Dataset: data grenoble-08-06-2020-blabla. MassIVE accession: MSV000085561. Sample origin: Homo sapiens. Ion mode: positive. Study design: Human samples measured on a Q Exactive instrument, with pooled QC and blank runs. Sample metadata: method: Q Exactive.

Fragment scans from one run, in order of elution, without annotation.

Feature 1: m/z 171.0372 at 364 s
m/z | abundance
55.056 | 8
72.046 | 38
78.999 | 16
83.087 | 11
84.046 | 3
89.073 | 44
97.010 | 80
102.015 | 4
120.026 | 43
130.010 | 40
143.042 | 4
148.021 | 100
148.979 | 8
171.037 | 9

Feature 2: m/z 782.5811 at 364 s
m/z | abundance
60.082 | 8
71.075 | 4
86.098 | 42
98.986 | 4
125.002 | 26
184.076 | 100
782.580 | 64

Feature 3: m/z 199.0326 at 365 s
m/z | abundance
74.098 | 14
78.999 | 10
97.010 | 20
100.078 | 3
106.994 | 40
125.005 | 100
128.953 | 4
130.010 | 4
146.964 | 4
148.021 | 9
158.005 | 43
176.016 | 38

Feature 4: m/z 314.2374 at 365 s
m/z | abundance
60.083 | 10
85.030 | 100
255.163 | 6
314.237 | 74

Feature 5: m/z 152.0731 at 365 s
m/z | abundance
88.006 | 9
97.012 | 7
110.062 | 92
111.022 | 4
111.046 | 3
152.073 | 100

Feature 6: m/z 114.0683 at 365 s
m/z | abundance
58.067 | 1
68.051 | 12
69.072 | 2
70.067 | 2
72.046 | 1
72.083 | 2
72.939 | 4
83.087 | 1
86.062 | 2
86.073 | 13
90.949 | 2
91.003 | 6
104.084 | 2
114.068 | 100

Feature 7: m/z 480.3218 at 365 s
m/z | abundance
98.099 | 5
126.024 | 3
138.057 | 3
184.046 | 5
382.352 | 100
400.067 | 5
400.363 | 33
480.323 | 75

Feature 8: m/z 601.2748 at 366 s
m/z | abundance
211.126 | 3
212.134 | 5
225.106 | 7
239.121 | 4
243.116 | 9
257.132 | 3
271.148 | 18
284.119 | 4
285.127 | 14
299.143 | 100
301.159 | 10
303.138 | 16
601.274 | 52

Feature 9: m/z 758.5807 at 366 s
m/z | abundance
60.082 | 8
71.075 | 4
86.098 | 39
125.002 | 24
184.076 | 100
758.579 | 62

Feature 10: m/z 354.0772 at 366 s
m/z | abundance
53.040 | 5
80.051 | 3
108.047 | 4
110.062 | 32
126.057 | 52
138.057 | 29
142.052 | 2
156.068 | 11
170.030 | 28
185.055 | 13
321.096 | 3
354.077 | 100

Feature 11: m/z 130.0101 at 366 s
m/z | abundance
60.988 | 3
78.999 | 9
84.046 | 21
84.083 | 31
97.010 | 100
120.026 | 33

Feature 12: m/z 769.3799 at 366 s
m/z | abundance
56.051 | 11
70.067 | 65
84.046 | 29
84.083 | 46
86.098 | 45
110.073 | 40
120.083 | 100
129.104 | 21
130.067 | 14
132.083 | 13
136.078 | 17
159.094 | 23
207.116 | 28
769.379 | 22

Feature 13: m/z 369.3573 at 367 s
m/z | abundance
67.056 | 9
69.072 | 9
81.072 | 17
83.087 | 8
93.072 | 8
95.088 | 15
105.072 | 10
107.088 | 6
109.103 | 14
119.088 | 8
135.119 | 11
147.119 | 20
161.135 | 15
369.357 | 100

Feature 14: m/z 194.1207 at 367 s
m/z | abundance
58.067 | 17
82.935 | 2
107.051 | 6
135.046 | 67
141.973 | 6
170.976 | 5
194.120 | 100

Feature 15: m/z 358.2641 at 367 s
m/z | abundance
55.056 | 2
60.083 | 10
67.056 | 11
69.072 | 6
81.072 | 39
85.030 | 26
95.087 | 44
137.135 | 18
144.104 | 3
145.052 | 2
155.145 | 11
225.107 | 2
255.027 | 7
358.264 | 100

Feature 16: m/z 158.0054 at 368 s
m/z | abundance
78.999 | 12
97.010 | 46
106.994 | 25
120.026 | 4
125.005 | 100
130.010 | 5
148.021 | 12

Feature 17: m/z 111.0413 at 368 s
m/z | abundance
55.056 | 4
68.051 | 7
82.054 | 5
83.051 | 3
83.062 | 10
87.006 | 23
88.006 | 100
96.011 | 3
97.012 | 79
99.016 | 5
100.013 | 5
106.017 | 5

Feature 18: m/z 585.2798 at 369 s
m/z | abundance
174.094 | 3
211.090 | 3
225.106 | 11
227.121 | 7
239.121 | 5
241.137 | 3
267.117 | 9
271.148 | 3
282.117 | 4
285.128 | 16
287.144 | 8
299.144 | 31
568.252 | 4
585.280 | 100

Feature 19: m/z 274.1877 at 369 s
m/z | abundance
55.056 | 20
61.012 | 21
67.056 | 13
69.072 | 48
81.072 | 36
95.088 | 33
119.088 | 15
145.034 | 16
161.135 | 18
169.107 | 38
211.118 | 21
229.129 | 51
257.161 | 100
274.187 | 19

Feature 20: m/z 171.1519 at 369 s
m/z | abundance
55.056 | 7
72.046 | 36
78.999 | 15
83.087 | 11
89.073 | 39
97.010 | 87
107.952 | 4
120.026 | 47
125.963 | 4
130.010 | 35
130.969 | 6
148.021 | 100
148.979 | 20
171.152 | 61

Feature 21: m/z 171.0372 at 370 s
m/z | abundance
55.056 | 8
72.046 | 38
78.999 | 16
83.087 | 11
89.073 | 42
97.010 | 82
102.015 | 3
120.026 | 45
130.010 | 39
130.969 | 3
143.042 | 4
148.021 | 100
148.979 | 11
171.037 | 10

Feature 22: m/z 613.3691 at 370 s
m/z | abundance
138.094 | 5
180.105 | 100
305.190 | 12
613.368 | 33

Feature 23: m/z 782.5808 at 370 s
m/z | abundance
60.083 | 9
71.075 | 4
86.098 | 46
98.986 | 3
125.002 | 28
184.076 | 100
782.581 | 70

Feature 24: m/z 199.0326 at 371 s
m/z | abundance
74.098 | 12
78.999 | 10
97.010 | 22
100.078 | 4
106.994 | 43
125.005 | 100
128.953 | 3
130.010 | 4
146.964 | 3
148.021 | 9
158.005 | 48
176.016 | 38

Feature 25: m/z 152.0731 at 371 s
m/z | abundance
88.006 | 11
97.012 | 10
110.062 | 93
111.022 | 7
111.046 | 3
134.062 | 3
152.073 | 100

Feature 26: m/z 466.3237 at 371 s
m/z | abundance
76.041 | 49
95.088 | 12
105.072 | 12
147.119 | 16
159.119 | 25
161.135 | 18
199.151 | 12
319.246 | 20
337.257 | 30
355.269 | 12
412.291 | 19
430.302 | 100
448.313 | 86
466.324 | 75

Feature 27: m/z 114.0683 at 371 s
m/z | abundance
58.067 | 1
68.051 | 12
69.072 | 2
72.046 | 2
72.083 | 1
72.939 | 5
79.056 | 1
83.087 | 1
86.073 | 10
90.950 | 2
91.003 | 6
96.083 | 1
104.084 | 2
114.068 | 100

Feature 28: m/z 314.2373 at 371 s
m/z | abundance
60.082 | 10
85.030 | 100
255.163 | 4
314.237 | 70

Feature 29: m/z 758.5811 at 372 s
m/z | abundance
60.082 | 8
71.075 | 4
86.098 | 37
98.986 | 3
125.002 | 25
184.076 | 100
758.580 | 67

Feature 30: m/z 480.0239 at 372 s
m/z | abundance
122.062 | 8
138.057 | 55
153.081 | 8
154.034 | 5
169.022 | 5
184.046 | 99
185.055 | 10
292.093 | 6
302.078 | 7
304.094 | 59
316.094 | 13
320.089 | 25
400.065 | 100
480.024 | 16

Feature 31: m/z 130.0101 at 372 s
m/z | abundance
60.988 | 3
78.999 | 10
84.046 | 24
84.083 | 32
97.010 | 100
120.026 | 38

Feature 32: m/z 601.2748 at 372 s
m/z | abundance
225.105 | 9
228.092 | 5
239.122 | 7
240.129 | 6
243.116 | 9
255.117 | 8
257.131 | 5
271.148 | 5
285.127 | 9
299.143 | 100
300.151 | 7
301.159 | 21
303.138 | 23
601.274 | 36

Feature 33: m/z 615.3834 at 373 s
m/z | abundance
81.072 | 18
95.088 | 21
129.093 | 25
145.103 | 29
159.119 | 23
253.199 | 20
367.305 | 18
385.316 | 100
403.327 | 74
421.337 | 55
439.348 | 45
561.350 | 39
579.362 | 42
597.374 | 31

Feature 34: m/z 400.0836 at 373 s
m/z | abundance
65.040 | 6
92.051 | 54
122.062 | 23
138.057 | 37
140.073 | 7
152.073 | 27
153.081 | 7
168.068 | 16
170.084 | 6
184.046 | 54
185.055 | 14
304.094 | 11
336.120 | 8
400.083 | 100

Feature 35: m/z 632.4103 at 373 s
m/z | abundance
95.088 | 28
107.088 | 24
129.093 | 27
145.103 | 31
253.199 | 22
385.316 | 100
403.327 | 38
421.337 | 45
439.348 | 58
561.351 | 22
579.361 | 49
597.372 | 84
615.383 | 71
632.409 | 22

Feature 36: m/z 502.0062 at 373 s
m/z | abundance
67.072 | 3
92.051 | 6
122.062 | 5
184.046 | 3
185.055 | 3
290.094 | 17
293.077 | 3
302.078 | 3
304.094 | 25
316.094 | 4
320.089 | 9
338.096 | 3
366.077 | 65
502.006 | 100

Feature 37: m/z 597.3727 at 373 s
m/z | abundance
81.072 | 16
95.087 | 21
105.072 | 15
107.088 | 15
133.103 | 16
145.103 | 21
147.119 | 14
159.120 | 15
367.304 | 16
385.315 | 56
403.327 | 15
561.350 | 100
579.361 | 42
597.373 | 24

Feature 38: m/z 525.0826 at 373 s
m/z | abundance
122.062 | 7
138.057 | 54
153.081 | 15
169.022 | 4
184.046 | 100
185.055 | 11
302.078 | 6
304.094 | 54
316.094 | 12
320.089 | 25
335.113 | 8
400.065 | 40
480.023 | 86
525.081 | 7

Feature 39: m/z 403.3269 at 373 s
m/z | abundance
81.072 | 14
93.072 | 13
95.088 | 21
105.072 | 12
107.087 | 12
109.103 | 11
119.088 | 13
129.093 | 16
145.103 | 15
159.119 | 17
161.135 | 11
367.303 | 18
385.316 | 100
403.327 | 94

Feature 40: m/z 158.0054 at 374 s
m/z | abundance
78.999 | 11
97.010 | 43
106.994 | 24
120.026 | 4
125.005 | 100
130.010 | 5
148.021 | 13

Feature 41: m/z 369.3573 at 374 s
m/z | abundance
67.056 | 9
69.072 | 9
81.072 | 19
93.072 | 8
95.087 | 22
105.072 | 10
107.088 | 9
109.103 | 17
133.103 | 9
135.119 | 14
147.119 | 22
149.135 | 8
161.135 | 15
369.357 | 100

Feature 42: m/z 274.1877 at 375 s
m/z | abundance
55.056 | 13
67.056 | 19
69.072 | 11
81.072 | 49
93.072 | 10
95.088 | 53
105.072 | 12
119.088 | 17
135.119 | 20
137.135 | 100
161.135 | 46
179.146 | 53
257.161 | 53
274.189 | 12

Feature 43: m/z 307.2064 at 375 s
m/z | abundance
55.056 | 7
83.087 | 11
122.099 | 63
126.094 | 9
151.078 | 4
164.110 | 13
182.120 | 100
247.184 | 18
289.195 | 4
307.206 | 54

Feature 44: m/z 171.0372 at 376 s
m/z | abundance
55.056 | 6
72.046 | 37
78.999 | 16
83.087 | 11
89.073 | 45
97.010 | 81
102.015 | 4
120.026 | 42
125.964 | 4
130.010 | 40
130.969 | 5
148.021 | 100
148.979 | 16
171.037 | 8

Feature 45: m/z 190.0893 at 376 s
m/z | abundance
55.020 | 12
130.067 | 100
172.078 | 14
190.089 | 12

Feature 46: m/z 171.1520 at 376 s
m/z | abundance
55.056 | 7
72.046 | 40
78.999 | 15
83.088 | 11
89.073 | 45
89.942 | 5
97.010 | 82
120.026 | 43
125.963 | 5
130.010 | 38
130.969 | 5
148.021 | 100
148.979 | 21
171.152 | 62

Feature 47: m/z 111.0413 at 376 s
m/z | abundance
55.056 | 6
56.966 | 3
68.051 | 7
79.001 | 4
82.054 | 4
83.051 | 3
83.062 | 11
87.006 | 28
88.006 | 100
97.012 | 91
99.015 | 9
100.013 | 7
106.017 | 8

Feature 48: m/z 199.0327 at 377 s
m/z | abundance
74.098 | 16
78.999 | 11
97.010 | 24
100.078 | 5
106.994 | 47
125.005 | 100
128.953 | 4
130.010 | 5
146.964 | 4
148.021 | 9
158.005 | 48
176.016 | 36

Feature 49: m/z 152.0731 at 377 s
m/z | abundance
88.006 | 11
97.011 | 11
110.062 | 88
111.022 | 8
111.046 | 3
134.062 | 3
152.073 | 100

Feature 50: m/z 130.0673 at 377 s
m/z | abundance
60.988 | 4
78.999 | 11
84.046 | 24
84.083 | 34
97.010 | 97
120.026 | 33
130.067 | 100

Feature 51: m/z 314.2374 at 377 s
m/z | abundance
60.082 | 11
85.030 | 100
255.117 | 3
255.163 | 3
314.237 | 65

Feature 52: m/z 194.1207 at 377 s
m/z | abundance
58.067 | 18
107.051 | 6
135.046 | 61
141.973 | 4
149.062 | 2
170.975 | 6
194.120 | 100

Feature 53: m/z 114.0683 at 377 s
m/z | abundance
68.051 | 11
69.071 | 2
72.046 | 2
72.939 | 5
79.056 | 1
83.088 | 1
86.062 | 2
86.073 | 10
90.950 | 2
91.003 | 5
96.083 | 2
100.008 | 1
104.084 | 3
114.068 | 100

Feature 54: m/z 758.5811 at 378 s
m/z | abundance
60.083 | 8
71.075 | 4
86.098 | 38
125.002 | 23
184.076 | 100
758.580 | 62

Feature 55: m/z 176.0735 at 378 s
m/z | abundance
97.010 | 9
106.994 | 8
125.005 | 28
130.067 | 100
148.021 | 7
158.006 | 7
166.032 | 6
176.073 | 32

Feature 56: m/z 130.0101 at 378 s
m/z | abundance
78.999 | 11
84.046 | 24
84.083 | 34
97.010 | 100
120.026 | 41

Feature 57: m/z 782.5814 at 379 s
m/z | abundance
60.082 | 7
71.075 | 4
86.098 | 42
98.986 | 3
125.002 | 24
184.076 | 100
782.580 | 67

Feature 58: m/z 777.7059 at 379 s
m/z | abundance
117.059 | 7
169.067 | 7
196.079 | 6
197.063 | 12
223.066 | 12
259.960 | 8
309.953 | 6
322.960 | 15
323.969 | 19
350.982 | 17
379.960 | 7
604.795 | 7
731.699 | 25
777.705 | 100

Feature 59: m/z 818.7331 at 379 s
m/z | abundance
70.067 | 53
84.046 | 21
84.083 | 39
86.098 | 33
110.073 | 40
120.083 | 93
129.104 | 18
136.078 | 12
159.094 | 15
223.066 | 13
322.958 | 12
323.968 | 15
350.981 | 17
777.705 | 100

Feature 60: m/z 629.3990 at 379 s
m/z | abundance
81.072 | 23
95.088 | 20
107.087 | 24
109.103 | 19
145.103 | 17
159.119 | 17
253.199 | 37
381.320 | 45
399.331 | 42
417.342 | 31
435.353 | 32
453.364 | 100
611.385 | 31
629.400 | 68

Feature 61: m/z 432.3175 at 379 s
m/z | abundance
76.041 | 23
81.072 | 11
93.072 | 12
95.087 | 9
105.072 | 8
107.088 | 12
109.103 | 8
119.088 | 8
133.103 | 10
147.119 | 8
321.262 | 10
339.273 | 12
414.306 | 100
432.318 | 46

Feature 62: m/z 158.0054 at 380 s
m/z | abundance
78.999 | 12
97.010 | 40
106.994 | 24
120.026 | 4
125.005 | 100
130.010 | 4
148.021 | 12

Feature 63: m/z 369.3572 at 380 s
m/z | abundance
67.056 | 11
69.072 | 9
81.072 | 23
83.087 | 9
93.072 | 12
95.087 | 21
105.072 | 10
109.103 | 19
119.088 | 10
133.103 | 9
135.119 | 16
147.119 | 24
161.135 | 17
369.357 | 100

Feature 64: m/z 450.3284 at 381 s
m/z | abundance
76.041 | 26
81.072 | 14
95.088 | 11
107.087 | 13
133.104 | 10
135.119 | 10
158.084 | 10
201.167 | 14
215.182 | 10
321.262 | 14
339.274 | 15
414.306 | 100
432.317 | 94
450.328 | 21

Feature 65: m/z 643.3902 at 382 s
m/z | abundance
76.041 | 49
107.088 | 19
158.084 | 24
201.167 | 34
215.183 | 22
321.262 | 30
339.273 | 46
414.306 | 92
432.317 | 42
450.328 | 97
590.341 | 18
608.352 | 29
626.362 | 100
643.390 | 78

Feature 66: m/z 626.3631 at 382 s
m/z | abundance
76.041 | 31
81.072 | 13
95.088 | 13
107.088 | 15
133.103 | 12
161.135 | 12
201.167 | 20
215.183 | 13
321.262 | 16
339.273 | 22
414.306 | 57
432.317 | 100
450.328 | 65
590.341 | 17

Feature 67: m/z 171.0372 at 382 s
m/z | abundance
55.056 | 9
60.988 | 3
72.046 | 38
78.999 | 14
83.087 | 11
89.073 | 43
97.010 | 79
101.025 | 6
120.026 | 42
130.010 | 39
130.969 | 4
148.021 | 100
148.979 | 10
171.037 | 7

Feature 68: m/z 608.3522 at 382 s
m/z | abundance
76.041 | 29
81.072 | 11
107.088 | 11
119.088 | 13
133.104 | 12
159.119 | 11
201.167 | 22
215.182 | 17
321.262 | 13
339.273 | 17
414.306 | 72
432.317 | 100
590.341 | 48
608.352 | 17

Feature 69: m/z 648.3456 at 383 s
m/z | abundance
98.023 | 2
454.299 | 12
472.310 | 61
490.309 | 2
648.344 | 100

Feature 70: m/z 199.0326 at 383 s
m/z | abundance
74.098 | 14
78.999 | 10
97.010 | 24
100.078 | 4
106.994 | 46
125.005 | 100
128.953 | 4
130.010 | 5
148.021 | 9
158.005 | 49
176.016 | 39

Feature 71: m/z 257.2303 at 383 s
m/z | abundance
67.056 | 7
81.072 | 10
83.087 | 9
93.072 | 6
95.088 | 14
105.072 | 6
109.103 | 13
121.103 | 8
135.119 | 9
147.119 | 22
149.135 | 9
161.135 | 20
175.151 | 12
257.230 | 100

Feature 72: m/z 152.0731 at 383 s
m/z | abundance
88.006 | 13
97.012 | 12
110.062 | 87
111.022 | 9
111.046 | 3
115.966 | 3
134.062 | 3
152.073 | 100

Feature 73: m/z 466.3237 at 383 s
m/z | abundance
76.041 | 18
107.088 | 10
133.103 | 8
159.119 | 10
199.151 | 10
209.135 | 10
213.167 | 9
227.147 | 7
319.247 | 11
337.257 | 11
412.291 | 15
430.302 | 100
448.312 | 25
466.324 | 30

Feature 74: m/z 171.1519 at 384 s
m/z | abundance
55.056 | 8
72.046 | 37
78.999 | 15
83.087 | 12
89.073 | 45
89.942 | 5
97.010 | 80
120.026 | 43
125.963 | 5
130.010 | 39
130.969 | 6
148.021 | 100
148.979 | 22
171.152 | 59

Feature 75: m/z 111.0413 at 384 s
m/z | abundance
55.056 | 5
68.051 | 6
83.062 | 9
87.006 | 30
88.006 | 100
96.011 | 4
97.012 | 91
99.015 | 7
100.013 | 5
106.017 | 7

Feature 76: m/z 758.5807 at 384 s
m/z | abundance
60.083 | 8
71.075 | 4
86.098 | 37
98.986 | 3
125.002 | 23
184.076 | 100
758.580 | 60

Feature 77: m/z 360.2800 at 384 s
m/z | abundance
60.083 | 10
85.030 | 100
103.041 | 4
144.104 | 3
145.052 | 5
360.280 | 87

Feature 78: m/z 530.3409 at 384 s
m/z | abundance
81.072 | 8
95.087 | 7
107.088 | 5
121.103 | 7
141.020 | 10
147.119 | 9
161.135 | 8
165.094 | 6
175.151 | 6
257.230 | 100
283.246 | 7
414.307 | 5
433.264 | 19
495.230 | 7

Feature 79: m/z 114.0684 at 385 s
m/z | abundance
68.051 | 10
70.067 | 1
72.046 | 2
72.939 | 5
83.087 | 1
86.062 | 3
86.073 | 12
86.098 | 1
90.950 | 2
91.003 | 5
96.083 | 2
100.008 | 1
104.084 | 3
114.068 | 100

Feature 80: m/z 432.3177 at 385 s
m/z | abundance
76.041 | 24
81.072 | 12
95.088 | 11
105.072 | 10
107.088 | 13
119.088 | 11
121.104 | 8
135.119 | 10
149.135 | 8
159.120 | 9
161.135 | 8
339.272 | 12
414.306 | 100
432.316 | 61

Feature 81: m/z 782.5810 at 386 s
m/z | abundance
60.083 | 9
71.075 | 4
86.098 | 41
125.002 | 26
184.076 | 100
782.581 | 61

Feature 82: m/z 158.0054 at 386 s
m/z | abundance
78.999 | 11
97.010 | 44
106.994 | 25
120.026 | 4
125.005 | 100
130.010 | 4
148.021 | 12

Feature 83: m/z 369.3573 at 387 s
m/z | abundance
67.056 | 7
69.072 | 7
81.072 | 15
83.087 | 8
93.072 | 6
95.087 | 17
105.072 | 7
107.088 | 8
109.103 | 17
121.103 | 7
135.119 | 13
147.119 | 22
161.135 | 14
369.357 | 100

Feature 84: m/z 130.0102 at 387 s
m/z | abundance
56.051 | 3
60.988 | 4
78.999 | 11
84.046 | 26
84.083 | 37
97.010 | 100
120.026 | 37

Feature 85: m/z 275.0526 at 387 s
m/z | abundance
86.008 | 10
132.013 | 14
144.047 | 100
275.053 | 18

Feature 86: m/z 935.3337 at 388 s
m/z | abundance
227.121 | 6
237.105 | 6
238.114 | 8
269.133 | 8
279.117 | 9
297.128 | 76
299.143 | 6
339.139 | 18
473.163 | 16
523.243 | 7
583.264 | 26
625.276 | 6
759.299 | 7
935.335 | 100

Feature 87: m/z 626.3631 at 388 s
m/z | abundance
76.041 | 36
81.072 | 16
107.087 | 15
147.119 | 16
211.152 | 14
215.183 | 18
321.263 | 21
339.273 | 30
414.307 | 54
432.317 | 50
450.328 | 100
590.343 | 20
608.351 | 31
626.363 | 65

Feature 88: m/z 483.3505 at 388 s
m/z | abundance
76.041 | 14
158.084 | 7
159.120 | 6
199.151 | 6
209.135 | 13
213.167 | 6
227.146 | 9
319.247 | 14
337.257 | 23
412.290 | 27
430.302 | 9
448.312 | 15
466.323 | 100
483.353 | 6

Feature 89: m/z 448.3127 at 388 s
m/z | abundance
76.041 | 35
107.088 | 12
157.104 | 12
158.084 | 13
159.119 | 13
199.151 | 15
209.136 | 26
213.167 | 14
227.147 | 15
319.247 | 23
337.257 | 31
412.291 | 98
430.302 | 100
448.312 | 65

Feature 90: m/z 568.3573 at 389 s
m/z | abundance
81.072 | 18
95.088 | 14
100.078 | 18
107.088 | 18
135.119 | 18
215.182 | 19
321.262 | 35
339.274 | 49
356.300 | 94
374.311 | 28
392.321 | 100
532.336 | 26
550.345 | 68
568.356 | 86

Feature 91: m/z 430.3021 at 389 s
m/z | abundance
76.041 | 20
107.088 | 8
119.088 | 8
157.104 | 8
158.084 | 9
159.119 | 8
199.151 | 9
209.136 | 17
213.167 | 9
227.147 | 10
319.247 | 14
337.257 | 22
412.291 | 65
430.302 | 100
